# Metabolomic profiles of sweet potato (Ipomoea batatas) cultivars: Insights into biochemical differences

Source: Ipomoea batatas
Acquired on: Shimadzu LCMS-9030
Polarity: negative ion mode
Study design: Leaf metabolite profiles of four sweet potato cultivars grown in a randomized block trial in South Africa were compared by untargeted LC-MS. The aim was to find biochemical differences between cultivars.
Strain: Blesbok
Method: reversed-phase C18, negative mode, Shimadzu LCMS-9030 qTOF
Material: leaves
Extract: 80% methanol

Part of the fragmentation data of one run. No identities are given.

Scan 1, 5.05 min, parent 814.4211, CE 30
814.4125 100

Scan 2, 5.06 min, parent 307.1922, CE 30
135.0443 100

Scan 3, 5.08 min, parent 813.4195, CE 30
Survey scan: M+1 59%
813.4139 100

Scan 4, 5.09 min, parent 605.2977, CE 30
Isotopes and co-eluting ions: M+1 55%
161.0249 61
370.8338 10
375.0700 30
605.3023 100

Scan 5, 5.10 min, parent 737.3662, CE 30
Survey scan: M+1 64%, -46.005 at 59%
293.2123 100
397.1367 55
415.1442 51

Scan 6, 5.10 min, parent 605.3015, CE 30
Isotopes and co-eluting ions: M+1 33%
161.0232 52
605.2962 100

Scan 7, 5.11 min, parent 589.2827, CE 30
521.2740 100

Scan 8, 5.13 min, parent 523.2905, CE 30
161.0232 100
431.2415 84
449.2607 32
523.2923 68

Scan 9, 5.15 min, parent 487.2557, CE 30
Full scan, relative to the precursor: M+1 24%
476.2537 100

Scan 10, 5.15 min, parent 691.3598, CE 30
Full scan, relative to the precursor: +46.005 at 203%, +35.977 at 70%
293.2156 100

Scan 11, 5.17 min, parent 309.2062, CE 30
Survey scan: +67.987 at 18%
169.1240 100

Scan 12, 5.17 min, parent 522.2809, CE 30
162.0286 48
430.2326 100
448.2427 57
522.2794 33

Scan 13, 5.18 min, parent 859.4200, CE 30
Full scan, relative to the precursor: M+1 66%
280.2490 13
859.4218 100

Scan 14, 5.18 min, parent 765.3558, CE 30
555.2760 26
573.2936 52
697.3711 28
719.3475 100

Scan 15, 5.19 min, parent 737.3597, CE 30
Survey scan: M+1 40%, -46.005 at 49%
104.0062 8
293.2134 100
397.1379 53
415.1492 54

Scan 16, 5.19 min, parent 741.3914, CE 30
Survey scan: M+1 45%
535.3191 21
741.3931 100

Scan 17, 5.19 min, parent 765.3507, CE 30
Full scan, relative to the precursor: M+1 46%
393.2229 14
440.7856 9
555.2803 22
573.2874 54
697.3693 44
719.3500 100
719.6386 11

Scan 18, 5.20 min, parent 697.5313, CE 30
389.2576 27
551.3088 100
697.5348 24

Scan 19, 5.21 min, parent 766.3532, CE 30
698.3864 36
720.3529 100

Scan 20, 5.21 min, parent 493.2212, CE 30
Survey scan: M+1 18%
185.9705 5
249.1876 23
275.1674 15
293.1754 100
325.2029 30

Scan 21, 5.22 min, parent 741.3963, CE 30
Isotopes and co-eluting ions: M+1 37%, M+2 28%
266.0009 5
741.3928 100

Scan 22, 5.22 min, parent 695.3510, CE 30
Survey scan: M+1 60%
243.1963 100

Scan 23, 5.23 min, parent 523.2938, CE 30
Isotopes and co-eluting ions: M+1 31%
161.0243 88
179.0363 22
431.2450 100
449.2562 53
523.2917 57

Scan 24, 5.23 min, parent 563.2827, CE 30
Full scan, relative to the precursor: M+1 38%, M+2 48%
161.0254 49
206.0815 16
247.1187 6
563.2847 100

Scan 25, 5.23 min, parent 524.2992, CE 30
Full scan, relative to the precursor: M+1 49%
162.0266 100

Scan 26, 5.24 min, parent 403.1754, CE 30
394.5528 100

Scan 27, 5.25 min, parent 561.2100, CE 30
249.1861 21
256.0297 9
293.1756 74
325.2010 100

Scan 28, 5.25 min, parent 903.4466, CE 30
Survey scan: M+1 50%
903.4511 100

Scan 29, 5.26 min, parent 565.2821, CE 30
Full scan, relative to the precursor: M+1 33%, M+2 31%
565.2923 100

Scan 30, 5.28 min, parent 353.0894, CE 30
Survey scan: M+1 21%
191.0559 100

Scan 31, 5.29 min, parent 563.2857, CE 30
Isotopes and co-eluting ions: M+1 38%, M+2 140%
161.0238 60
563.2854 100

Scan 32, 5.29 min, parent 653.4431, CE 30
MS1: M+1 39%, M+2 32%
653.4418 100

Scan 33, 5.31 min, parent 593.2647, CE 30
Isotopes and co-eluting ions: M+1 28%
165.0571 8
209.0460 15
225.0038 16
593.2628 100

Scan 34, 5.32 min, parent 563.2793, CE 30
161.0261 73
563.2870 100

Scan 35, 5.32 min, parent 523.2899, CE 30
161.0233 100
165.0791 14
431.2452 44
449.2578 47
523.2835 19
523.2966 29

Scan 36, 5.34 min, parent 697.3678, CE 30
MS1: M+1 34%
551.3070 12
697.3681 100

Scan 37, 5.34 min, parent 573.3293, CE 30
291.1976 100

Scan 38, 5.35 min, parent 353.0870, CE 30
191.0567 100

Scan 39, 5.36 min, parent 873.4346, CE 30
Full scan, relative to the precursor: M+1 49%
833.6602 13
873.4368 100

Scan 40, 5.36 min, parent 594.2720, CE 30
594.2659 100

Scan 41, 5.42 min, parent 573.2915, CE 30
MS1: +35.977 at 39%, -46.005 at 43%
145.0299 81
291.1945 100
431.2446 71

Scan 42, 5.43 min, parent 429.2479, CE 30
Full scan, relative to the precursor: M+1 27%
163.9314 92
191.1882 100

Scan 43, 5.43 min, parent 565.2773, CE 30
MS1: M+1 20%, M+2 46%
105.9764 99
323.1747 100

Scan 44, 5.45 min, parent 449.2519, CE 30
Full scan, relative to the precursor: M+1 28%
161.0236 100
162.0274 22
287.2230 26
449.2556 19

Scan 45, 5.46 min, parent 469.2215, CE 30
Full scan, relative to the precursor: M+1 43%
425.2284 24
469.2197 100

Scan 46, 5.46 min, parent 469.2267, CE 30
161.0241 94
179.0322 83
469.2259 100

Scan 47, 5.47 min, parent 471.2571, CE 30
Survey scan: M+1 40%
471.2344 100

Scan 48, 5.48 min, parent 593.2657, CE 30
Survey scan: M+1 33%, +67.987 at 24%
593.2648 100

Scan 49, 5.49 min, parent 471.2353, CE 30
268.3809 26
471.2360 100

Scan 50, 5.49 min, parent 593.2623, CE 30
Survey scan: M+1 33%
225.0096 12
299.0450 5
593.2643 100

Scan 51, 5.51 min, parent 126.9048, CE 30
126.9058 100

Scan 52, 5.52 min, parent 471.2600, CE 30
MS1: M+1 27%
471.2391 100

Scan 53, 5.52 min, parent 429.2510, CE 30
339.8365 100

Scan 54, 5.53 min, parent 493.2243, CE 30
249.1845 36
293.1762 100

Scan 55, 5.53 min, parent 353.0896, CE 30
191.0558 100

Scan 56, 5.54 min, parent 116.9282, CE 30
100.9272 100

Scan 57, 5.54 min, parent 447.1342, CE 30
133.0281 8
135.0453 21
161.0239 100
174.9598 5
279.2352 8
285.2067 21
429.2321 12
447.1357 39

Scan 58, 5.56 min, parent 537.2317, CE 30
145.0289 45
179.0337 28
201.0158 26
375.0717 100
413.2390 27
431.2429 27
451.2320 17

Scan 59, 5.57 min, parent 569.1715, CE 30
115.2941 50
116.9292 100

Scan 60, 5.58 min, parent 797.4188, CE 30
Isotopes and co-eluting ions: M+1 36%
524.6094 8
753.3946 27
797.4190 100

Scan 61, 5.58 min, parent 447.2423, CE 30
161.0237 100
179.0362 13
285.2072 14

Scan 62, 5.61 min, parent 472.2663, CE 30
203.4634 100

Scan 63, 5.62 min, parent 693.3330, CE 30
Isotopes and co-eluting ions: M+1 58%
235.0821 49
249.1851 100
339.0494 47
397.1349 93

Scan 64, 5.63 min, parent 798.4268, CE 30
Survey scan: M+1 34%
754.3961 82
798.4202 100

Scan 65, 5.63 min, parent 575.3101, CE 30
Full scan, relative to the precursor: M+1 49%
293.2126 100

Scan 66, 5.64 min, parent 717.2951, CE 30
351.0757 85
381.2095 100

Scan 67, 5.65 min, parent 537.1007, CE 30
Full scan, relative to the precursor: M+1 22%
375.0693 100

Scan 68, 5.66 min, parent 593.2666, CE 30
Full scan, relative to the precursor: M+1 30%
593.2677 100

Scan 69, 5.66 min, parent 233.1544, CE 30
233.1538 100

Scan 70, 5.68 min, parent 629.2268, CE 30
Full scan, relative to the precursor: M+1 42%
468.1757 100
629.2301 70

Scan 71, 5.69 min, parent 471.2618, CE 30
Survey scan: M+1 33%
209.6259 100

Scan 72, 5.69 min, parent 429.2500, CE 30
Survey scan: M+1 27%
314.6408 100

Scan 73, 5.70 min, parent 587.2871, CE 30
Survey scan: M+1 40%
161.0231 62
587.2875 100

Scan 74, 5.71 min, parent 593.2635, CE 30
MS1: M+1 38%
225.0068 19
593.2632 100

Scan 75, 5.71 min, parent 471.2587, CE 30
328.0146 100

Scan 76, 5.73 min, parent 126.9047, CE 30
126.9031 100

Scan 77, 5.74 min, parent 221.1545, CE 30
205.1250 100

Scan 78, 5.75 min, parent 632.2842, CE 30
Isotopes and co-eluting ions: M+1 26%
161.0243 14
588.2898 100
589.0663 8

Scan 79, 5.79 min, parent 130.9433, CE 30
100.9333 100

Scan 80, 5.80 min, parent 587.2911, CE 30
161.0237 67
587.2900 100

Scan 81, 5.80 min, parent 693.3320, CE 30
235.0834 65
249.1859 54
397.1352 100

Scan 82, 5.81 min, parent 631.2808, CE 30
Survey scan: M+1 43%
161.0239 37
179.0351 7
587.2880 100

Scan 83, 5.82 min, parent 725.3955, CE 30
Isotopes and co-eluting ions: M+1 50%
725.3969 100

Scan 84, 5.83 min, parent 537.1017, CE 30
375.0726 100

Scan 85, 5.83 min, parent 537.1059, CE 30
375.0714 100

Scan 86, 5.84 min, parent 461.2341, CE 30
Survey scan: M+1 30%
183.1411 100

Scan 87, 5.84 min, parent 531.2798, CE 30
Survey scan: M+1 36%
249.1855 100

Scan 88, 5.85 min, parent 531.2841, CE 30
249.1870 100

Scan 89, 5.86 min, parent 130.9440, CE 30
100.9321 100

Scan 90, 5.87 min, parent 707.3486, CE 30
250.5452 12
263.2008 57
397.1354 100

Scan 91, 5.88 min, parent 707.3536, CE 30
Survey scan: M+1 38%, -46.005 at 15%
101.0236 20
263.2039 44
397.1362 100
415.1449 27

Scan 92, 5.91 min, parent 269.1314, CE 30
261.9095 100

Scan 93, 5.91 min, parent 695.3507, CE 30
251.2018 89
397.1346 100

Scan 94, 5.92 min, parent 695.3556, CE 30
251.2039 67
397.1348 100

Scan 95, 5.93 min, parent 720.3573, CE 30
275.2052 73
276.2059 68
397.1347 100
398.1402 100
415.1486 76

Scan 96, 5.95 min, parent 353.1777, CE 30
119.0506 34
183.0102 45
185.1540 87
191.0565 87
353.1829 100

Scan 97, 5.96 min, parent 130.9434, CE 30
100.9331 100

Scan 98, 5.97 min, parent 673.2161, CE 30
673.2148 100

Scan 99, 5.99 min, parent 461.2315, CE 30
275.2032 45
293.2128 100

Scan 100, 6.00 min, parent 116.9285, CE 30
100.9262 100

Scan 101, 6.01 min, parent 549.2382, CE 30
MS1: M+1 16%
549.2415 100

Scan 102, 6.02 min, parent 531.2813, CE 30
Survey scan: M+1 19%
249.1856 100
253.0946 28

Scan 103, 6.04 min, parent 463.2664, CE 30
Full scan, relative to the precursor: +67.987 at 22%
116.9317 12
134.0359 84
179.0349 48
295.2218 43
463.2657 100

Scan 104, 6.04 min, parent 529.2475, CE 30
429.2242 7
429.2349 10
461.2549 100

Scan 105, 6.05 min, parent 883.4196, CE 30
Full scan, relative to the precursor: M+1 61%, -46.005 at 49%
559.1862 100
837.4206 40

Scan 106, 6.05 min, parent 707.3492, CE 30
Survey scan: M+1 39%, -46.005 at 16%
161.0466 12
263.2015 63
397.1365 100
415.1485 27

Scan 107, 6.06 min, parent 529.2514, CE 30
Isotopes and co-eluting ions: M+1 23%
429.2301 13
461.2553 100

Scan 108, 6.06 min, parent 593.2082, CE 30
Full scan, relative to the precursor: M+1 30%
204.7523 26
216.9624 72
561.1794 100

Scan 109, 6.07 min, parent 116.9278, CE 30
100.9259 100

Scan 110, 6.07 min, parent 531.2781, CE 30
249.1862 100
253.0907 30
461.2566 70
463.2689 76

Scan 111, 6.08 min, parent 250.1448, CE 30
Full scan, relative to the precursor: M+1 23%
250.1436 100

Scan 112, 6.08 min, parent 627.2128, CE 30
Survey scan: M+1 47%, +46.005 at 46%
551.1974 100
551.7162 10
595.1796 19
627.2106 43

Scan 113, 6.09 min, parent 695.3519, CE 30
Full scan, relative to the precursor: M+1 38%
251.2018 48
397.1362 100

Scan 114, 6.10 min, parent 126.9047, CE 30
126.9049 100

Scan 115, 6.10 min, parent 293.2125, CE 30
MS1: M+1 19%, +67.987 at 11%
220.1469 100

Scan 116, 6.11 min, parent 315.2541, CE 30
315.2575 100

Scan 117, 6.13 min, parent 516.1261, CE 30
191.0559 100

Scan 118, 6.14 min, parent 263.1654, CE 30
205.1602 100
